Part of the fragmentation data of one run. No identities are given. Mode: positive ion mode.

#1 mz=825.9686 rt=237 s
#mz	Intensity
245.889	47
321.921	52
357.904	42
358.889	68
392.958	37
406.954	44
419.915	45
447.921	38
467.926	37
469.921	94
552.062	67
581.944	83
582.918	41
677.960	51
693.943	195
752.994	45
789.979	45
825.967	999

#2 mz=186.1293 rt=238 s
#mz	Intensity
127.089	136
145.087	110
145.102	219
161.095	166
162.972	107
163.114	901
164.115	151
181.010	53
181.126	442
186.130	999

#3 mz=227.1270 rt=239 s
#mz	Intensity
161.908	483
181.133	333
185.063	766
186.098	749
186.952	283
202.970	999
204.964	666
205.989	649
214.121	883

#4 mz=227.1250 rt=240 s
#mz	Intensity
146.959	42
179.054	106
227.125	999

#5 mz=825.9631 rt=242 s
#mz	Intensity
183.952	105
241.053	112
247.888	78
262.880	112
266.876	110
275.898	95
278.190	97
315.921	84
359.904	91
373.960	86
449.940	97
475.893	74
509.947	118
541.901	95
581.929	99
651.375	74
693.959	122
825.961	999

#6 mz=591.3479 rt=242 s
#mz	Intensity
117.070	15
155.083	13
189.070	17
191.081	23
192.096	15
202.080	16
218.109	33
233.134	122
234.135	25
235.139	19
254.882	12
278.189	999
279.192	174
280.195	42
392.789	15
535.029	10
547.891	11

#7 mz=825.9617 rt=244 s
#mz	Intensity
175.979	122
228.910	126
234.924	93
245.890	132
247.889	93
261.897	87
261.908	93
266.881	107
266.921	83
321.083	111
337.897	85
343.980	134
345.964	95
469.941	145
581.922	142
693.955	215
807.297	80
825.972	999

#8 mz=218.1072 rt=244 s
#mz	Intensity
203.080	117
204.084	42
218.106	999

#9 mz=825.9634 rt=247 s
#mz	Intensity
229.956	99
245.885	83
247.740	92
247.926	133
261.903	147
264.888	177
266.884	78
335.891	106
388.973	83
469.920	147
580.146	135
581.936	241
582.959	142
583.934	78
693.810	106
693.955	103
782.719	103
825.963	999

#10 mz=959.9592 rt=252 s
#mz	Intensity
294.955	149
299.927	114
334.970	135
341.824	140
377.975	123
400.906	100
436.880	109
459.653	84
480.485	210
487.941	84
607.993	84
646.642	112
722.687	130
807.568	128
826.928	93
916.668	91
957.974	233
959.968	999

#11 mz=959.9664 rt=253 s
#mz	Intensity
227.928	71
330.682	80
350.844	95
424.468	80
509.895	58
545.970	59
565.894	87
601.929	75
651.974	66
658.015	71
772.987	49
781.450	112
783.948	81
800.557	59
901.998	73
939.917	88
958.000	176
959.967	999

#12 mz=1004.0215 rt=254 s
#mz	Intensity
195.097	102
343.938	44
369.842	39
394.784	53
444.944	73
505.755	120
601.861	56
638.648	75
655.980	63
657.937	50
677.970	48
825.966	41
943.775	39
943.977	999
944.229	111
944.894	38
944.987	283
946.994	69

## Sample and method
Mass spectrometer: maXis
This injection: run type: pooled QC
Title: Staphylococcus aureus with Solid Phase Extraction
